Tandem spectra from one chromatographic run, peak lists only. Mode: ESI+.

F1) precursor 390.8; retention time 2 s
m/z (Th),abundance
112.6,0.04
148.9,1.00
166.7,0.63
259.0,0.03
260.4,0.22
278.6,0.74

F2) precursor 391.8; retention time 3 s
m/z (Th),abundance
112.5,0.05
148.9,0.84
149.9,0.04
165.9,0.03
166.7,0.42
259.7,0.07
260.4,0.24
278.7,1.00
279.7,0.04

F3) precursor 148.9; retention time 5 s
m/z (Th),abundance
80.6,0.05
106.7,0.08
120.7,0.05
130.8,0.11
148.8,1.00

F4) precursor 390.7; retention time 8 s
m/z (Th),abundance
112.5,0.04
148.9,1.00
166.6,0.54
258.5,0.04
259.6,0.03
260.4,0.12
278.0,0.04
278.6,0.69

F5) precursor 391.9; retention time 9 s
m/z (Th),abundance
112.6,0.04
148.9,1.00
149.9,0.04
166.7,0.48
259.6,0.02
260.4,0.31
277.7,0.02
278.6,0.96
279.8,0.06

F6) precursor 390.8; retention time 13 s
m/z (Th),abundance
148.9,1.00
166.6,0.50
260.3,0.22
278.6,0.60

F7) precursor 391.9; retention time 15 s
m/z (Th),abundance
112.6,0.03
148.9,1.00
165.7,0.02
166.7,0.43
167.8,0.03
258.9,0.05
259.7,0.04
260.4,0.36
277.9,0.08
278.7,0.81
279.8,0.06

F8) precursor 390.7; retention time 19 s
m/z (Th),abundance
112.2,0.03
148.9,1.00
166.6,0.50
259.8,0.05
260.5,0.12
278.1,0.04
278.7,0.63

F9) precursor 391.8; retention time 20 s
m/z (Th),abundance
112.3,0.05
148.9,0.98
166.7,0.51
256.9,0.02
258.3,0.02
259.4,0.02
260.3,0.28
278.6,1.00

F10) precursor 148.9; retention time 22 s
m/z (Th),abundance
106.4,0.12
112.8,0.04
130.9,0.06
148.8,1.00

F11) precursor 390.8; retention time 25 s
m/z (Th),abundance
112.5,0.04
148.9,1.00
166.0,0.02
166.7,0.42
260.4,0.14
278.6,0.66

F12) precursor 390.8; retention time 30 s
m/z (Th),abundance
112.4,0.05
148.9,1.00
165.8,0.04
166.7,0.51
259.9,0.07
260.6,0.09
278.6,0.72

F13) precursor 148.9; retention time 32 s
m/z (Th),abundance
72.7,0.18
86.5,0.05
92.6,0.11
105.6,0.04
112.6,0.09
120.8,0.23
130.8,0.05
147.4,0.02
148.9,1.00

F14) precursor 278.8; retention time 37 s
m/z (Th),abundance
144.7,0.18
149.0,0.79
166.6,0.39
204.7,1.00
260.0,0.21

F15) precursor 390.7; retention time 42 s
m/z (Th),abundance
112.5,0.04
148.9,1.00
165.9,0.02
166.7,0.59
259.5,0.05
260.4,0.20
277.6,0.05
278.7,0.78

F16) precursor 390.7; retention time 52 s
m/z (Th),abundance
112.3,0.03
148.9,1.00
165.9,0.03
166.7,0.52
259.4,0.03
260.4,0.22
277.9,0.05
278.7,0.61

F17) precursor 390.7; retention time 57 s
m/z (Th),abundance
112.6,0.04
148.9,1.00
166.6,0.60
260.3,0.19
278.6,0.81

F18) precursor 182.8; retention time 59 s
m/z (Th),abundance
54.7,0.03
126.6,0.10
154.7,1.00
163.7,0.03
164.7,0.02
182.8,0.12

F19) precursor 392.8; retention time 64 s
m/z (Th),abundance
111.7,0.03
112.6,0.02
148.9,1.00
149.9,0.59
150.9,0.07
166.7,0.36
167.6,0.19
168.7,0.03
259.8,0.07
260.5,0.14
261.4,0.21
262.4,0.03
278.6,0.39
279.7,0.99
280.7,0.03

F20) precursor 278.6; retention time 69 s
m/z (Th),abundance
130.7,0.10
148.7,0.02
162.9,0.11
166.5,0.46
204.5,1.00
261.0,0.06

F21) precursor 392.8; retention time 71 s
m/z (Th),abundance
112.7,0.03
148.9,1.00
149.9,0.37
166.7,0.36
167.7,0.05
168.7,0.03
256.1,0.02
260.2,0.14
261.5,0.12
278.5,0.34
279.6,0.71
280.7,0.03

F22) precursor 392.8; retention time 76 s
m/z (Th),abundance
112.6,0.06
148.8,1.00
149.9,0.37
150.7,0.04
166.7,0.61
167.6,0.17
168.8,0.03
259.4,0.10
260.5,0.14
261.5,0.23
278.7,0.33
279.7,0.51
280.6,0.10

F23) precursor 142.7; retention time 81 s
m/z (Th),abundance
42.6,0.08
58.7,0.06
84.5,0.19
96.6,0.35
123.9,0.05
124.6,1.00

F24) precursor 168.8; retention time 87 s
m/z (Th),abundance
94.5,0.16
106.0,0.19
107.0,0.19
108.9,0.07
110.8,0.05
122.8,0.15
140.8,0.05
149.2,0.23
150.7,1.00
168.8,0.53

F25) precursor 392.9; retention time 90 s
m/z (Th),abundance
112.5,0.10
148.8,1.00
149.9,0.81
151.0,0.11
166.6,0.36
167.7,0.14
168.7,0.12
260.4,0.16
261.3,0.45
262.3,0.04
278.8,0.64
279.7,0.78
280.5,0.06

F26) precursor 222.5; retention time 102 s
m/z (Th),abundance
138.7,0.27
150.9,0.18
176.5,0.66
204.1,1.00
206.8,0.76
208.7,0.14
222.5,0.16

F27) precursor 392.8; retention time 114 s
m/z (Th),abundance
110.6,0.02
112.0,0.03
113.6,0.04
120.8,0.04
148.9,1.00
149.9,0.52
150.9,0.06
165.9,0.07
166.7,0.62
167.7,0.21
259.7,0.04
260.6,0.13
261.5,0.21
278.7,0.43
279.6,0.73
280.8,0.04

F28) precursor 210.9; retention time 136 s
m/z (Th),abundance
103.6,0.33
104.6,0.34
122.2,0.80
148.8,1.00
164.6,0.31
166.5,0.40
174.7,0.17
182.8,0.04
192.3,0.34
210.9,0.68

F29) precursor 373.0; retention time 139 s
m/z (Th),abundance
146.4,0.09
240.7,0.06
256.7,0.29
260.1,0.20
300.5,0.21
301.2,0.05
336.8,0.10
340.6,0.10
344.7,0.12
354.8,0.32
356.7,1.00
371.4,0.03
372.9,0.17

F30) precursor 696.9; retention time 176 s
m/z (Th),abundance
510.6,0.15
616.0,0.47
634.8,0.47
646.2,1.00
649.2,0.07
688.4,0.14

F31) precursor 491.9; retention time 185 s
m/z (Th),abundance
266.5,0.31
267.8,0.06
270.6,0.04
334.6,0.14
352.6,0.04
373.8,0.04
378.6,1.00
379.7,0.37
395.3,0.07
396.2,0.06
397.1,0.15
411.2,0.06
482.7,0.12

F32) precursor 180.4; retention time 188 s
m/z (Th),abundance
105.0,0.27
110.8,0.09
120.7,0.18
122.7,0.36
124.6,0.30
133.7,0.38
148.6,0.09
149.6,0.21
150.4,0.09
152.5,0.50
161.5,0.10
162.8,1.00
165.4,0.09
166.2,0.11

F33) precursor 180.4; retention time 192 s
m/z (Th),abundance
95.1,0.22
104.9,0.19
122.7,0.48
131.7,0.09
134.7,0.03
148.7,0.26
149.5,0.31
157.4,0.06
162.7,1.00
164.6,0.42
165.6,0.17
180.8,0.97

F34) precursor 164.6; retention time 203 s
m/z (Th),abundance
103.4,0.06
104.7,0.16
117.3,0.05
118.7,0.05
120.7,0.31
125.4,0.08
131.6,0.82
132.6,1.00
133.8,0.24
136.0,0.05
146.5,0.49
148.9,0.08
149.6,0.27
150.6,0.62
164.8,0.33

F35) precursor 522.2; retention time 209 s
m/z (Th),abundance
283.6,0.08
287.9,0.16
304.2,0.16
333.6,0.07
350.7,0.04
365.3,0.09
377.5,0.27
379.4,0.03
382.6,0.07
394.9,0.08
395.7,0.18
405.4,0.03
409.6,1.00
439.9,0.09
466.0,0.09
486.9,0.07
497.2,0.17
507.5,0.08
512.0,0.09
521.9,0.03

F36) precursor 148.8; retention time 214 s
m/z (Th),abundance
108.0,0.03
115.4,0.08
116.5,1.00
120.5,0.14
129.7,0.04
130.9,0.11
134.4,0.42
138.6,0.02
148.8,0.45

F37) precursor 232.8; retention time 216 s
m/z (Th),abundance
85.7,0.16
135.8,0.36
156.9,0.08
158.9,0.37
165.5,0.16
191.5,0.20
196.7,0.13
199.2,0.16
214.5,0.60
215.3,0.36
232.5,1.00

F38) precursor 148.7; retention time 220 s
m/z (Th),abundance
84.8,0.05
101.8,0.06
106.8,0.07
116.4,1.00
120.8,0.08
129.8,0.06
130.6,0.03
134.4,0.39
149.0,0.17

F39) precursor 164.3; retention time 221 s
m/z (Th),abundance
104.9,0.11
107.8,0.13
114.6,0.13
117.5,0.22
119.9,0.36
120.8,0.26
128.7,0.07
130.6,0.15
131.5,0.91
132.6,1.00
133.4,0.86
134.5,0.06
146.7,0.15
147.4,0.06
149.7,0.77
150.3,0.69
164.6,0.97

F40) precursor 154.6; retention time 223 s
m/z (Th),abundance
54.7,0.19
94.8,0.19
109.0,0.22
111.4,0.08
112.5,0.34
122.7,0.70
126.7,0.29
134.8,0.15
136.8,0.47
138.5,0.10
140.5,0.86
154.7,1.00

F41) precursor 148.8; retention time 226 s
m/z (Th),abundance
89.7,0.05
102.9,0.02
116.0,0.07
116.6,1.00
125.4,0.05
126.1,0.03
128.8,0.03
129.7,0.04
130.8,0.10
133.6,0.11
134.5,0.37
148.9,0.36

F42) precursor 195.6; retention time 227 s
m/z (Th),abundance
88.6,0.26
132.7,0.04
150.9,0.26
162.6,0.53
163.6,0.88
166.6,0.04
176.7,0.40
180.5,0.31
181.3,1.00
189.1,0.09
193.7,0.10
195.6,0.11

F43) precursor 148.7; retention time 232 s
m/z (Th),abundance
84.5,0.10
101.8,0.06
104.7,0.09
106.0,0.05
115.9,0.21
116.6,1.00
120.6,0.12
121.5,0.03
129.8,0.11
130.8,0.04
132.8,0.05
134.5,0.50
148.9,0.47

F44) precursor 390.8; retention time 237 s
m/z (Th),abundance
112.7,0.02
148.9,1.00
166.7,0.53
256.6,0.02
259.8,0.06
260.5,0.07
278.0,0.04
278.7,0.65

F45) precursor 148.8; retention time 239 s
m/z (Th),abundance
72.8,0.04
84.8,0.06
102.7,0.03
115.2,0.07
116.5,1.00
117.2,0.02
120.8,0.03
129.8,0.03
130.8,0.07
133.9,0.12
134.5,0.41
135.6,0.09
148.7,0.39

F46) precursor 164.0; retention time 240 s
m/z (Th),abundance
104.5,0.08
105.5,0.14
106.7,0.14
107.8,0.02
116.8,0.02
117.6,0.16
118.6,0.17
119.5,0.38
128.5,0.02
131.5,0.50
132.7,0.17
133.6,0.73
135.5,0.14
136.8,0.08
146.0,0.07
149.5,1.00
150.2,0.07
163.7,0.43

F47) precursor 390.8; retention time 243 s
m/z (Th),abundance
112.3,0.03
148.9,1.00
166.6,0.53
259.6,0.02
260.4,0.16
278.6,0.68

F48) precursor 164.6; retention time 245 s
m/z (Th),abundance
106.5,0.08
117.6,0.22
120.7,0.08
131.5,0.27
132.6,0.87
133.6,0.36
149.5,0.65
150.4,1.00
163.0,0.18
164.8,0.73

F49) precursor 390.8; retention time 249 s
m/z (Th),abundance
112.5,0.05
148.9,1.00
166.7,0.54
259.5,0.03
260.4,0.20
278.6,0.84

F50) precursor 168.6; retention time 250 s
m/z (Th),abundance
72.8,0.13
84.6,0.16
108.7,0.03
113.0,0.02
120.4,0.05
122.5,0.13
136.6,0.27
140.5,0.04
150.8,1.00
154.3,0.24
168.6,0.30

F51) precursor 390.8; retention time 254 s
m/z (Th),abundance
112.4,0.05
148.9,1.00
166.6,0.48
180.6,0.02
260.3,0.18
278.0,0.07
278.7,0.54

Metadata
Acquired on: LCQ Advantage
Run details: run type: medium control; treatment: untreated
Title: Biofilm inhibitor taurolithocholic acid alters colony morphology, specialized metabolism, and virulence of Pseudomonas aeruginosa
Accession: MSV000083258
